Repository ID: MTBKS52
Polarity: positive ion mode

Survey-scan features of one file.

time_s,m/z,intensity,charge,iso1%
765,154.996,1.3e1,-,-
765,473.354,1.2e1,-,-
765,145.958,1.8e1,-,-
766,128.954,1.9e1,-,-
766,110.521,8.1e0,-,-
767,165.989,1.7e1,-,-
767,125.969,1.0e1,-,-
768,158.966,4.2e1,-,-
768,429.319,2.9e1,-,-
768,468.381,1.7e1,-,-
768,130.972,1.7e1,-,-
768,153.961,9.1e0,-,-
768,241.887,2.0e1,-,-
768,101.009,9.1e0,-,-
769,114.014,9.8e0,-,-
769,335.270,1.4e1,-,-
769,183.967,8.1e0,-,-
770,158.004,1.6e1,-,-
770,243.891,2.1e1,-,-
771,241.890,2.3e1,-,-
771,394.346,1.2e1,-,-
772,142.992,1.6e1,-,-
772,139.025,9.4e0,-,-
772,144.992,9.1e0,-,-
773,101.071,1.6e1,-,-
773,140.958,1.4e1,-,-
773,424.374,9.1e0,-,-
774,141.962,3.6e1,-,-
774,100.014,1.5e1,-,-
775,143.964,4.2e1,-,-
775,184.991,5.0e1,-,-
775,113.969,2.7e1,-,-
776,128.959,1.2e1,-,-
776,429.319,1.8e1,-,-
776,563.213,1.3e1,-,-
776,167.991,8.1e0,-,-
777,338.283,4.3e1,-,-
777,186.977,3.5e1,-,-
777,531.277,1.6e1,-,-
777,117.963,1.4e1,-,-
778,509.288,4.8e1,-,-
778,128.951,1.9e1,-,-
779,114.017,1.0e1,-,-
780,130.971,9.8e0,-,-
780,873.522,1.2e1,-,-
781,140.997,3.3e1,-,-
781,113.517,8.1e0,-,-
781,137.964,8.1e0,-,-
782,223.997,1.8e1,-,-
782,143.961,4.5e1,-,-
782,158.970,3.0e1,-,-
782,141.991,3.0e1,-,-
782,113.965,2.4e1,-,-
784,364.343,1.2e1,-,-
784,141.961,3.4e1,-,-
784,117.963,1.4e1,-,-
784,128.955,1.3e1,-,-
785,137.969,1.3e1,-,-
785,142.990,1.5e1,-,-
786,570.459,8.4e0,-,-
786,243.889,2.7e1,-,-
786,158.002,1.1e1,-,-
787,156.997,1.4e1,-,-
787,241.893,1.3e1,-,-
788,241.888,2.1e1,-,-
788,223.990,2.1e1,-,-
788,154.996,1.1e1,-,-
789,245.886,1.7e1,-,-
789,531.410,8.1e0,-,-
790,182.970,2.9e1,-,-
790,223.993,2.2e1,-,-
790,100.013,1.8e1,-,-
790,128.954,1.1e1,-,-
791,138.980,1.3e1,-,-
792,141.000,3.6e1,-,-
792,340.366,1.2e1,-,-
793,429.322,9.1e0,-,-
793,101.509,1.1e1,-,-
793,114.017,1.0e1,-,-
794,113.969,2.6e1,-,-
795,141.982,4.1e1,-,-
795,145.959,2.4e1,-,-
796,158.008,1.3e1,-,-
796,435.257,1.2e1,-,-
797,241.886,2.2e1,-,-
798,112.519,3.1e1,-,-
798,337.276,4.4e1,-,-
799,125.966,1.0e1,-,-
799,144.988,1.0e1,-,-
799,165.991,2.1e1,-,-
800,117.964,1.4e1,-,-
801,154.972,1.8e1,-,-
801,140.963,1.6e1,-,-
801,101.511,1.1e1,-,-
802,113.017,3.5e1,-,-
802,243.886,2.8e1,-,-
802,182.190,1.2e1,-,-
802,457.238,1.0e1,-,-
802,115.968,3.4e1,-,-
802,223.997,2.1e1,-,-
803,158.963,2.8e1,-,-
803,182.968,3.0e1,-,-
803,158.002,1.2e1,-,-
803,101.010,1.1e1,-,-
804,137.967,1.8e1,-,-
804,482.410,1.3e1,-,-
804,117.960,9.1e0,-,-
805,112.517,2.7e1,-,-
805,526.444,1.0e1,-,-
805,385.308,8.1e0,-,-
806,101.072,2.2e1,-,-
807,243.891,2.7e1,-,-
807,241.888,2.2e1,-,-
807,256.916,1.3e1,-,-
808,113.965,2.0e1,-,-
808,114.017,1.0e1,-,-
809,117.965,1.2e1,-,-
809,100.961,9.1e0,-,-
810,165.989,1.9e1,-,-
810,158.964,2.0e1,-,-
810,142.994,1.4e1,-,-
811,145.953,2.4e1,-,-
811,639.133,1.3e1,-,-
812,158.006,1.1e1,-,-
812,509.288,9.1e0,-,-
813,158.969,2.1e1,-,-
813,165.993,1.5e1,-,-
813,256.923,1.1e1,-,-
813,144.990,1.1e1,-,-
814,537.199,3.8e1,-,-
814,125.967,1.2e1,-,-
814,143.962,4.1e1,-,-
814,435.253,8.1e0,-,-
815,511.732,1.3e1,-,-
815,512.226,1.1e1,-,-
815,111.117,9.0e0,-,-
815,304.984,2.7e1,-,-
815,101.071,2.1e1,-,-
815,271.602,1.1e1,-,-
816,448.257,4.2e1,-,-
816,291.610,2.3e1,-,-
816,711.193,1.3e1,-,-
816,443.342,1.1e1,-,-
817,290.611,4.2e1,2,37
817,271.098,3.2e1,2,35
817,511.231,2.5e1,-,-
817,484.287,2.5e1,-,-
817,101.508,9.1e0,-,-
817,506.270,2.4e1,-,-
817,579.210,1.4e1,-,-
817,580.215,1.2e1,-,-
817,543.179,1.2e1,-,-
818,186.980,3.4e1,-,-
818,466.261,4.4e1,-,-
818,443.328,1.1e1,-,-
819,113.016,2.7e1,-,-
819,223.995,2.0e1,-,-
819,639.121,1.6e1,-,-
819,967.547,9.1e0,-,-
819,571.466,8.6e0,-,-
819,128.955,8.1e0,-,-
820,154.973,1.6e1,-,-
820,401.288,1.0e1,-,-
820,286.910,9.1e0,-,-
822,114.017,9.1e0,-,-
822,243.892,3.6e1,1,27
823,117.968,1.3e1,-,-
823,156.995,1.1e1,-,-
823,256.919,1.1e1,-,-
823,108.965,8.1e0,-,-
824,399.310,1.3e1,-,-
825,101.506,1.0e1,-,-
825,658.502,9.1e0,-,-
825,165.993,1.5e1,-,-
826,101.013,9.3e0,-,-
828,141.987,4.8e1,-,-
828,154.993,1.2e1,-,-
828,313.908,8.1e0,-,-
828,223.992,2.1e1,-,-
829,186.979,3.7e1,-,-
829,524.370,1.8e1,-,-
829,417.241,1.1e1,-,-
829,117.961,1.4e1,-,-
829,443.337,9.9e0,-,-
831,101.507,1.0e1,-,-
831,125.974,1.0e1,-,-
831,707.505,1.0e1,-,-
831,341.275,9.1e0,-,-
831,114.015,9.1e0,-,-
832,429.331,1.7e1,-,-
832,115.966,3.1e1,-,-
833,746.578,1.4e1,-,-
833,158.967,2.2e1,-,-
834,466.452,8.1e0,-,-
834,113.017,3.3e1,-,-
834,746.569,1.6e1,-,-
834,702.542,1.5e1,-,-
834,144.984,1.5e1,-,-
835,658.513,1.6e1,-,-
835,117.966,1.6e1,-,-
835,101.009,1.3e1,-,-
835,487.361,1.0e1,-,-
835,186.985,3.0e1,-,-
835,284.911,2.0e1,-,-
836,245.884,2.2e1,-,-
836,795.546,9.1e0,-,-
837,161.978,1.0e1,-,-
838,141.989,3.2e1,-,-
838,241.885,1.9e1,-,-
838,378.363,8.1e0,-,-
838,158.964,2.1e1,-,-
839,165.988,2.2e1,-,-
839,156.996,1.3e1,-,-
839,452.414,8.3e0,-,-
839,145.958,2.8e1,-,-
839,223.992,2.4e1,-,-
840,182.969,3.5e1,-,-
840,663.471,9.1e0,-,-
840,614.478,1.3e1,-,-
840,575.410,9.1e0,-,-
842,487.361,1.0e1,-,-
842,115.968,2.9e1,-,-
842,117.961,1.3e1,-,-
842,154.979,1.2e1,-,-
842,137.966,1.2e1,-,-
842,125.972,9.1e0,-,-
843,313.912,1.0e1,-,-
843,536.517,9.1e0,-,-
844,795.550,1.0e1,-,-
844,186.985,4.0e1,-,-
844,138.976,9.0e0,-,-
845,101.012,9.1e0,-,-
845,751.513,9.0e0,-,-
845,443.339,1.0e1,-,-
846,413.274,1.0e1,-,-
846,145.962,2.5e1,-,-
846,114.017,1.3e1,-,-
846,747.564,1.2e1,-,-
846,526.430,8.7e0,-,-
847,141.987,4.4e1,-,-
847,352.318,1.5e1,-,-
847,113.962,1.4e1,-,-
847,568.574,1.0e1,-,-
848,241.893,2.3e1,-,-
848,117.966,1.6e1,-,-
849,284.911,1.9e1,-,-
849,452.396,1.3e1,-,-
849,101.008,8.1e0,-,-
850,702.560,1.2e1,-,-
850,562.542,8.8e0,-,-
851,182.965,3.4e1,-,-
851,165.993,2.0e1,-,-
851,113.967,1.6e1,-,-
851,256.917,1.3e1,-,-
851,573.480,8.1e0,-,-
852,531.414,3.3e1,-,-
852,244.892,1.0e1,-,-
853,531.403,3.0e1,-,-
853,570.464,1.2e1,-,-
853,580.583,1.0e1,-,-
853,114.018,9.0e0,-,-
854,711.471,2.0e1,-,-
854,146.984,8.1e0,-,-
855,158.967,2.6e1,-,-
855,733.446,1.7e1,-,-
855,466.436,1.1e1,-,-
855,102.133,9.1e0,-,-
855,487.359,1.0e1,-,-
856,182.196,1.0e1,-,-
856,385.197,9.5e0,-,-
856,247.883,9.1e0,-,-
856,101.075,2.2e1,-,-
856,137.968,1.0e1,-,-
857,186.986,3.2e1,-,-
857,571.470,1.2e1,-,-
857,635.422,1.8e1,-,-
858,615.405,3.9e1,-,-
858,618.432,2.6e1,-,-
858,581.407,2.4e1,-,-
858,286.914,1.7e1,-,-
858,672.428,3.0e1,-,-
858,117.962,1.0e1,-,-
858,378.358,8.1e0,-,-
859,141.982,4.8e1,-,-
859,355.286,1.0e1,-,-
859,649.426,9.1e0,-,-
859,790.566,8.1e0,-,-
860,182.967,3.4e1,-,-
860,145.957,3.0e1,-,-
860,284.917,1.8e1,-,-
860,839.527,1.5e1,-,-
860,895.404,9.1e0,-,-
860,223.993,2.3e1,-,-
860,571.484,1.5e1,-,-
861,186.983,3.6e1,-,-
861,138.978,1.1e1,-,-
861,114.017,1.1e1,-,-
861,746.542,9.1e0,-,-
862,443.338,1.5e1,-,-
862,492.468,1.0e1,-,-
862,613.220,9.1e0,-,-
863,443.332,1.5e1,-,-
863,158.971,1.4e1,-,-
863,604.573,1.2e1,-,-
863,538.549,1.0e1,-,-
863,284.913,2.5e1,-,-
863,480.451,1.9e1,-,-
864,145.962,2.8e1,-,-
864,101.069,2.4e1,-,-
864,101.509,1.2e1,-,-
864,538.536,1.0e1,-,-
864,636.642,8.1e0,-,-
865,570.460,1.2e1,-,-
865,128.951,9.7e0,-,-
865,115.968,3.0e1,-,-
865,113.970,1.7e1,-,-
865,399.309,1.4e1,-,-
865,554.565,1.3e1,-,-
865,137.964,1.1e1,-,-
865,552.551,1.1e1,-,-
865,548.530,1.0e1,-,-
865,594.614,9.7e0,-,-
865,285.912,8.2e0,-,-
865,110.966,8.1e0,-,-
866,142.993,2.2e1,-,-
866,453.785,1.3e1,-,-
867,101.010,1.7e1,-,-
867,244.892,1.0e1,-,-
867,117.963,1.1e1,-,-
867,578.557,1.1e1,-,-
867,100.957,8.8e0,-,-
867,470.471,8.2e0,-,-
868,145.959,3.6e1,-,-
868,606.609,1.1e1,-,-
868,550.543,1.0e1,-,-
868,620.629,8.1e0,-,-
868,562.529,8.1e0,-,-
868,224.998,8.1e0,-,-
869,510.520,9.1e0,-,-
869,186.982,3.9e1,-,-
869,429.322,8.1e0,-,-
870,518.468,1.0e1,-,-
870,571.471,1.4e1,-,-
870,620.615,1.4e1,-,-
870,146.987,1.1e1,-,-
870,592.584,9.1e0,-,-
871,522.508,1.2e1,-,-
871,467.453,8.1e0,-,-
872,144.988,1.6e1,-,-
872,571.479,1.2e1,-,-
872,245.884,2.6e1,-,-
872,494.470,1.3e1,-,-
872,618.605,1.2e1,-,-
872,480.461,1.2e1,-,-
873,117.960,1.0e1,-,-
873,154.971,1.0e1,-,-
873,466.268,2.7e1,-,-
874,144.983,2.0e1,-,-
874,186.983,3.0e1,-,-
874,554.555,1.3e1,-,-
874,101.968,9.1e0,-,-
874,498.514,9.1e0,-,-
875,532.475,1.1e1,-,-
875,290.616,9.1e0,-,-
875,182.197,9.7e0,-,-
875,616.576,9.2e0,-,-
875,508.492,9.1e0,-,-
875,543.189,8.3e0,-,-
876,524.520,1.2e1,-,-
876,592.598,1.0e1,-,-
876,284.919,3.2e1,-,-
876,142.996,1.4e1,-,-
877,270.100,3.1e1,-,-
877,518.471,1.3e1,-,-
877,408.378,1.3e1,-,-
877,494.480,1.1e1,-,-
877,632.616,1.0e1,1,60
877,541.192,2.4e1,-,-
877,114.016,1.1e1,-,-
877,478.444,9.1e0,-,-
877,291.893,8.6e0,-,-
877,690.685,8.4e0,-,-
878,141.987,4.4e1,-,-
878,539.192,3.8e1,-,-
878,505.255,3.7e1,-,-
878,284.914,3.5e1,-,-
878,662.661,8.8e0,-,-
878,380.341,8.1e0,-,-
879,186.985,4.4e1,-,-
879,312.267,1.1e1,-,-
879,270.596,1.1e1,-,-
879,610.633,1.1e1,-,-
879,560.523,1.0e1,-,-
879,638.311,4.4e1,-,-
879,483.275,2.0e1,-,-
879,144.991,1.7e1,-,-
879,562.546,1.3e1,-,-
879,102.127,9.1e0,-,-
879,591.564,8.1e0,-,-
880,241.887,2.6e1,-,-
